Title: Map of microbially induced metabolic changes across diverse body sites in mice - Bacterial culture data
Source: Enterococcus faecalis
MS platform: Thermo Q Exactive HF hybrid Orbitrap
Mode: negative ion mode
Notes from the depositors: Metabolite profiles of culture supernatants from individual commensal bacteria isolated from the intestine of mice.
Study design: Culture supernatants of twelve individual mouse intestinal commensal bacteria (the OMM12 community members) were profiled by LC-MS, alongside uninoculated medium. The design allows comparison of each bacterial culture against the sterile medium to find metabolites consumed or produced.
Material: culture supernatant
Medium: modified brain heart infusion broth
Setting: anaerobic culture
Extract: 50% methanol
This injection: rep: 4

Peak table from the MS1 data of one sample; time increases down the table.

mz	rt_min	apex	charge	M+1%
129.016	6.05	6.7e4	-	-
277.154	6.05	4.9e4	1	16
104.035	6.05	1.9e4	-	-
89.009	6.05	1.6e4	-	-
493.262	6.05	1.4e4	-	-
259.056	6.05	1.3e4	-	-
387.285	6.06	1.2e4	-	-
201.037	6.07	1.0e5	1	6
453.234	6.09	7.4e4	1	24
314.207	6.09	6.2e4	1	16
453.197	6.09	3.7e4	1	24
360.195	6.09	2.7e4	1	22
206.996	6.09	2.6e4	-	-
327.063	6.10	2.3e4	-	-
339.152	6.10	1.3e4	-	-
311.100	6.11	2.9e4	1	15
306.093	6.11	2.2e4	-	-
258.097	6.11	1.8e4	-	-
379.087	6.11	1.1e4	-	-
396.212	6.11	1.1e4	-	-
340.222	6.12	6.2e4	-	-
150.055	6.14	3.1e4	-	-
299.097	6.14	2.4e4	-	-
123.911	6.14	1.4e4	-	-
503.285	6.15	1.1e5	1	28
235.925	6.15	5.7e4	-	-
172.985	6.15	3.3e4	-	-
302.150	6.15	1.6e4	-	-
571.273	6.15	1.5e4	1	24
118.930	6.15	1.2e4	-	-
100.953	6.15	1.1e4	-	-
188.932	6.16	1.0e5	-	-
229.045	6.16	4.2e4	-	-
191.928	6.16	3.4e4	-	-
414.064	6.16	3.3e4	1	13
242.077	6.16	2.6e4	-	-
274.888	6.16	2.1e4	-	-
341.226	6.16	1.2e4	-	-
404.844	6.16	1.1e4	-	-
112.963	6.17	4.8e4	-	-
316.873	6.17	1.4e4	-	-
247.111	6.17	1.2e4	-	-
113.007	6.18	5.8e4	-	-
123.911	6.18	1.8e4	-	-
306.156	6.20	8.7e4	1	13
84.990	6.20	8.6e4	-	-
283.126	6.20	4.4e4	-	-
352.161	6.20	1.5e4	-	-
351.113	6.20	1.4e4	-	-
158.014	6.22	1.7e4	-	-
431.100	6.22	1.3e4	-	-
472.831	6.22	1.1e4	-	-
261.126	6.23	7.0e4	-	-
342.875	6.23	6.0e4	1	6
363.113	6.23	2.8e4	-	-
123.911	6.23	2.6e4	-	-
267.091	6.23	2.5e4	-	-
273.071	6.23	2.2e4	-	-
329.114	6.23	2.2e4	-	-
308.959	6.23	2.0e4	-	-
100.933	6.23	1.4e4	-	-
426.836	6.23	1.3e4	-	-
303.061	6.23	1.2e4	-	-
113.007	6.24	1.0e5	-	-
180.875	6.24	7.0e4	1	8
283.119	6.24	3.2e4	-	-
249.804	6.24	2.0e4	-	-
324.922	6.24	1.6e4	-	-
358.179	6.24	1.4e4	-	-
112.963	6.25	7.5e4	-	-
634.322	6.25	4.6e4	1	33
702.309	6.25	1.5e4	1	44
179.879	6.25	1.3e4	-	-
453.197	6.27	3.3e4	1	22
151.996	6.27	3.1e4	-	-
112.977	6.27	2.1e4	-	-
112.960	6.27	1.6e4	-	-
475.179	6.27	1.5e4	-	-
293.149	6.27	1.5e4	-	-
243.061	6.27	1.2e4	-	-
112.977	6.28	1.5e4	-	-
98.906	6.28	1.4e4	-	-
92.007	6.28	1.3e4	-	-
84.990	6.29	9.5e4	-	-
263.139	6.29	2.0e4	-	-
112.665	6.29	1.1e4	-	-
113.007	6.30	9.3e4	-	-
224.998	6.30	6.1e4	1	7
123.911	6.30	3.1e4	-	-
129.975	6.30	2.9e4	-	-
112.975	6.30	2.0e4	-	-
179.883	6.30	1.8e4	-	-
165.902	6.30	1.3e4	-	-
121.913	6.31	8.5e4	-	-
423.944	6.31	1.6e4	-	-
102.948	6.32	1.1e5	-	-
113.008	6.32	1.1e5	-	-
100.933	6.32	1.5e4	-	-
330.898	6.32	1.5e4	-	-
316.165	6.33	1.9e4	-	-
178.050	6.33	1.2e4	-	-
113.008	6.34	1.0e5	-	-
530.863	6.34	8.3e4	-	-
356.006	6.34	4.4e4	-	-
534.065	6.34	3.0e4	-	-
219.983	6.34	1.5e4	-	-
344.217	6.34	1.4e4	-	-
464.876	6.34	1.4e4	-	-
112.978	6.35	3.1e4	-	-
490.273	6.35	2.6e4	-	-
235.119	6.35	2.1e4	-	-
698.863	6.35	1.9e4	-	-
152.977	6.35	1.4e4	-	-
734.825	6.35	1.2e4	-	-
112.960	6.36	3.0e4	-	-
112.977	6.36	2.1e4	-	-
220.964	6.36	1.1e4	-	-
740.843	6.37	8.6e4	-	-
334.918	6.37	6.9e4	-	-
614.824	6.37	3.2e4	-	-
256.919	6.37	2.5e4	-	-
578.866	6.37	2.3e4	-	-
100.933	6.37	1.8e4	-	-
234.100	6.37	1.5e4	-	-
292.985	6.38	9.3e4	1	8
279.108	6.38	8.1e4	1	17
104.953	6.38	7.2e4	-	-
360.972	6.38	7.0e4	1	10
557.257	6.38	5.7e4	1	28
333.924	6.38	5.0e4	-	-
428.959	6.38	4.5e4	-	-
666.838	6.38	3.4e4	-	-
422.937	6.38	3.1e4	-	-
287.970	6.38	3.0e4	-	-
396.889	6.38	2.8e4	-	-
355.957	6.38	2.8e4	-	-
664.869	6.38	2.3e4	-	-
564.934	6.38	2.2e4	-	-
324.906	6.38	2.1e4	-	-
625.244	6.38	2.1e4	1	38
331.001	6.38	2.1e4	-	-
367.905	6.38	1.9e4	-	-
146.908	6.38	1.9e4	-	-
512.920	6.38	1.8e4	-	-
622.841	6.38	1.7e4	-	-
706.850	6.38	1.6e4	2	65
424.935	6.38	1.5e4	-	-
632.921	6.38	1.3e4	-	-
724.869	6.39	1.0e5	1	14
598.850	6.39	5.8e4	1	16
732.856	6.39	2.1e4	-	-
423.944	6.39	1.6e4	-	-
553.859	6.39	1.6e4	-	-
693.231	6.39	1.4e4	-	-
437.275	6.39	1.3e4	-	-
333.936	6.39	1.2e4	-	-
112.671	6.39	1.1e4	-	-
192.928	6.40	3.8e4	-	-
392.894	6.40	3.2e4	-	-
488.059	6.40	3.0e4	1	21
112.665	6.40	2.0e4	-	-
113.307	6.40	1.8e4	-	-
690.876	6.40	1.3e4	-	-
621.846	6.40	1.2e4	-	-
460.881	6.40	1.1e4	-	-
496.947	6.41	3.3e4	-	-
602.052	6.41	1.8e4	-	-
491.931	6.41	1.6e4	-	-
741.846	6.41	1.3e4	-	-
435.892	6.41	1.2e4	-	-
402.905	6.42	5.2e4	-	-
112.991	6.42	3.7e4	-	-
113.989	6.42	3.4e4	-	-
395.892	6.42	3.3e4	1	40
112.960	6.42	3.2e4	-	-
327.905	6.42	2.0e4	-	-
556.046	6.42	1.6e4	-	-
580.908	6.42	1.5e4	-	-
112.992	6.43	1.7e4	-	-
512.876	6.43	1.1e4	-	-
112.975	6.44	2.8e4	-	-
485.872	6.44	1.5e4	-	-
229.118	6.44	1.2e4	-	-
688.830	6.45	6.6e4	1	15
113.010	6.45	2.3e4	-	-
334.924	6.45	2.0e4	-	-
266.937	6.45	1.8e4	-	-
542.244	6.45	1.2e4	-	-
84.990	6.47	8.7e4	-	-
546.837	6.47	3.9e4	-	-
682.811	6.47	2.1e4	-	-
112.696	6.47	1.2e4	-	-
181.071	6.47	1.2e4	-	-
102.948	6.48	9.9e4	-	-
265.936	6.48	3.4e4	-	-
123.911	6.48	3.3e4	-	-
112.995	6.48	2.9e4	-	-
192.928	6.49	3.7e4	-	-
554.853	6.49	1.9e4	-	-
146.908	6.49	1.6e4	-	-
